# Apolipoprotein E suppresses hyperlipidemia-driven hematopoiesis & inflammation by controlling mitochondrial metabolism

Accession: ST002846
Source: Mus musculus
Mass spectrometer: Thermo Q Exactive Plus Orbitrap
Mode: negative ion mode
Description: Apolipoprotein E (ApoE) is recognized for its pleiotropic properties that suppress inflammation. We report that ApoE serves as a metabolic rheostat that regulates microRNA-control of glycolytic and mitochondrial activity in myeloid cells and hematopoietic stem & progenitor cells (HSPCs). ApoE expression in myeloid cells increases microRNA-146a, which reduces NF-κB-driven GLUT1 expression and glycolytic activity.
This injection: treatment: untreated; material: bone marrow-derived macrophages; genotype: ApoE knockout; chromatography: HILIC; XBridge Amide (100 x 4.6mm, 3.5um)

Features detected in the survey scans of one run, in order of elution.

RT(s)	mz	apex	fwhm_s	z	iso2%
726	275.018	4.7e4	36	-	-
728	327.068	5.2e4	28	-	-
728	313.052	3.4e4	23	-	-
729	744.109	2.4e5	10	1	-
729	540.054	1.9e5	9	-	-
729	371.105	1.3e5	19	-	-
729	398.105	1.1e5	24	-	-
729	405.032	9.8e4	12	-	-
729	274.104	8.8e4	9	-	-
729	227.059	8.4e4	14	-	-
729	281.001	8.4e4	26	-	-
729	132.955	7.9e4	12	-	-
729	277.033	7.2e4	28	-	-
729	185.046	7.1e4	45	-	-
729	300.068	7.0e4	29	-	-
729	427.015	5.9e4	10	-	-
729	292.946	5.5e4	33	-	-
729	273.057	4.7e4	43	-	-
729	826.113	3.8e4	9	-	-
729	306.077	3.6e4	47	-	-
729	373.003	3.3e4	24	-	-
731	302.534	4.1e5	9	2	-
731	96.976	2.7e5	40	-	-
731	275.036	1.9e5	24	-	-
731	198.990	1.1e5	31	-	-
731	373.102	5.7e4	17	-	-
731	644.035	4.0e4	7	-	-
731	370.869	3.7e4	36	-	-
731	321.005	3.5e4	24	-	-
731	176.001	3.4e4	24	-	-
733	156.998	6.8e5	50	-	-
733	277.007	5.6e5	38	1	65
733	628.059	2.8e5	10	1	-
733	140.672	1.5e5	16	-	-
733	192.968	1.1e5	38	-	-
733	174.004	8.9e4	24	-	-
733	310.902	6.9e4	38	-	-
733	259.041	6.1e4	29	-	-
733	710.063	5.6e4	9	-	-
733	268.948	4.0e4	21	-	-
733	253.978	4.0e4	24	-	-
733	400.102	3.8e4	14	-	-
734	119.039	6.9e4	142	-	-
734	155.008	6.1e4	57	-	-
734	342.079	5.3e4	28	-	-
734	233.979	4.4e4	34	-	-
734	65.998	3.6e4	51	-	-
734	282.065	3.4e4	17	-	-
736	141.364	1.3e5	24	-	-
736	294.028	8.4e4	31	-	-
736	371.006	6.7e4	29	-	-
736	176.997	6.0e4	19	-	-
736	154.037	3.7e4	14	-	-
738	154.996	7.4e4	40	-	-
738	158.995	5.7e4	17	-	-
738	344.006	5.5e4	26	-	-
738	155.007	5.1e4	48	-	-
738	134.976	4.9e4	14	-	-
738	89.022	4.5e4	17	-	-
740	98.972	1.0e5	41	-	-
740	396.115	6.7e4	14	-	-
741	92.928	2.0e5	45	-	-
741	190.970	1.4e5	38	-	-
741	128.010	8.0e4	43	-	-
741	436.158	6.7e4	11	-	-
741	146.966	6.3e4	11	-	-
741	481.107	4.2e4	7	-	-
741	297.022	3.3e4	33	-	-
743	236.953	2.2e5	16	-	-
743	114.936	1.1e5	35	-	-
743	119.031	8.0e4	48	-	-
743	271.041	7.1e4	28	-	-
743	167.878	6.2e4	33	-	-
743	169.878	6.0e4	26	-	-
743	254.975	4.9e4	21	-	-
743	304.026	3.4e4	35	-	-
743	119.170	3.3e4	48	-	-
743	140.012	3.3e4	11	-	-
745	210.931	1.0e6	10	-	-
745	61.988	6.7e5	50	-	-
745	252.978	4.7e5	26	-	-
745	232.925	3.4e5	30	-	-
745	132.953	2.9e5	10	-	-
745	174.954	2.4e5	26	-	-
745	212.927	1.6e5	7	-	-
745	256.961	9.0e4	26	-	-
745	330.956	8.3e4	21	-	-
745	125.000	8.0e4	56	-	-
745	233.924	5.3e4	35	-	-
745	203.067	3.8e4	9	-	-
745	278.000	3.7e4	24	-	-
747	96.969	1.0e6	7	-	-
747	165.019	7.9e5	9	-	-
747	116.929	7.0e5	19	-	-
747	130.957	5.7e5	30	-	-
747	98.967	2.6e5	7	-	-
747	333.059	2.4e5	9	-	-
747	134.950	1.2e5	21	-	-
747	125.900	1.1e5	74	-	-
747	201.052	8.1e4	9	-	-
747	117.929	6.2e4	16	-	-
747	219.062	5.3e4	7	-	-
747	547.121	5.1e4	7	-	-
747	717.129	4.1e4	7	-	-
747	82.041	3.5e4	53	-	-
748	219.051	9.6e5	7	-	-
748	149.009	8.9e5	5	-	-
748	191.020	8.4e5	5	-	-
748	194.906	8.2e5	7	-	-
748	147.030	7.2e5	7	-	-
748	163.025	5.0e5	7	-	-
748	187.025	3.3e5	17	-	-
748	245.030	3.1e5	5	-	-
748	259.046	2.5e5	5	-	-
748	201.041	2.2e5	5	-	-
748	334.126	2.0e5	12	-	-
748	282.948	2.0e5	21	-	-
748	175.061	1.8e5	5	-	-
748	145.051	1.7e5	9	-	-
748	233.067	1.7e5	5	-	-
748	190.018	1.7e5	7	-	-
748	235.046	1.7e5	7	-	-
748	635.125	1.6e5	9	-	-
748	261.061	1.4e5	5	-	-
748	195.906	1.3e5	5	-	-
748	60.993	1.2e5	17	-	-
748	217.072	1.1e5	7	-	-
748	298.922	9.1e4	9	-	-
748	272.883	8.8e4	7	-	-
748	145.014	7.2e4	22	-	-
748	342.877	6.8e4	11	-	-
748	125.899	6.1e4	64	-	-
748	290.088	5.0e4	19	-	-
750	136.892	8.9e5	19	-	-
750	200.945	8.8e5	19	-	-
750	273.038	2.8e5	14	-	-
750	260.873	2.7e5	16	-	-
750	154.919	2.5e5	17	-	-
750	216.919	2.0e5	19	-	-
750	96.763	1.6e5	12	-	-
750	294.962	1.1e5	12	-	-
750	332.889	1.0e5	10	-	-
750	137.892	9.9e4	17	-	-
750	276.848	9.7e4	14	-	-
750	390.859	9.4e4	10	-	-
750	215.020	6.3e4	7	-	-
750	246.977	6.3e4	12	-	-
750	110.025	4.3e4	52	-	-
750	380.823	4.2e4	9	-	-
750	179.963	3.5e4	10	-	-
752	96.963	5.1e5	9	-	-
752	194.916	2.4e5	10	-	-
752	96.925	2.2e5	10	-	-
752	97.157	1.1e5	12	-	-
752	276.951	1.1e5	12	-	-
752	96.948	1.1e5	10	-	-
752	755.982	9.7e4	7	-	-
752	322.045	7.6e4	10	-	-
752	79.957	7.5e4	9	-	-
752	118.942	6.5e4	12	-	-
752	236.884	4.7e4	7	-	-
754	314.877	1.1e6	7	-	-
754	238.891	9.9e5	14	-	-
754	176.917	9.8e5	9	-	-
754	232.883	9.8e5	10	-	-
754	336.859	7.8e5	10	-	-
754	97.959	7.7e5	12	-	-
754	96.963	6.4e5	10	-	-
754	218.905	5.4e5	10	-	-
754	96.934	3.8e5	14	-	-
754	434.827	3.0e5	9	-	-
754	254.865	2.4e5	14	-	-
754	456.808	2.3e5	10	-	-
754	96.994	2.2e5	12	-	-
754	352.833	2.2e5	10	-	-
754	312.881	2.1e5	10	-	-
754	96.987	2.1e5	11	-	-
754	330.851	1.6e5	7	-	-
754	96.971	1.4e5	9	-	-
754	96.965	1.4e5	10	-	-
754	316.873	1.3e5	7	-	-
754	358.841	1.2e5	10	-	-
754	450.801	1.2e5	7	-	-
754	472.782	1.1e5	10	-	-
754	292.895	1.1e5	7	-	-
754	256.997	1.0e5	12	-	-
754	576.759	9.9e4	7	-	-
754	97.159	9.9e4	10	-	-
754	194.366	9.9e4	9	-	-
754	412.844	9.5e4	7	-	-
754	234.880	9.2e4	9	-	-
754	198.927	9.0e4	9	-	-
754	338.855	8.9e4	9	-	-
754	218.913	8.7e4	9	-	-
754	217.909	8.6e4	9	-	-
754	156.916	8.4e4	16	-	-
754	96.952	8.1e4	7	-	-
754	374.815	7.9e4	9	-	-
754	171.911	6.7e4	9	-	-
754	298.912	6.5e4	7	-	-
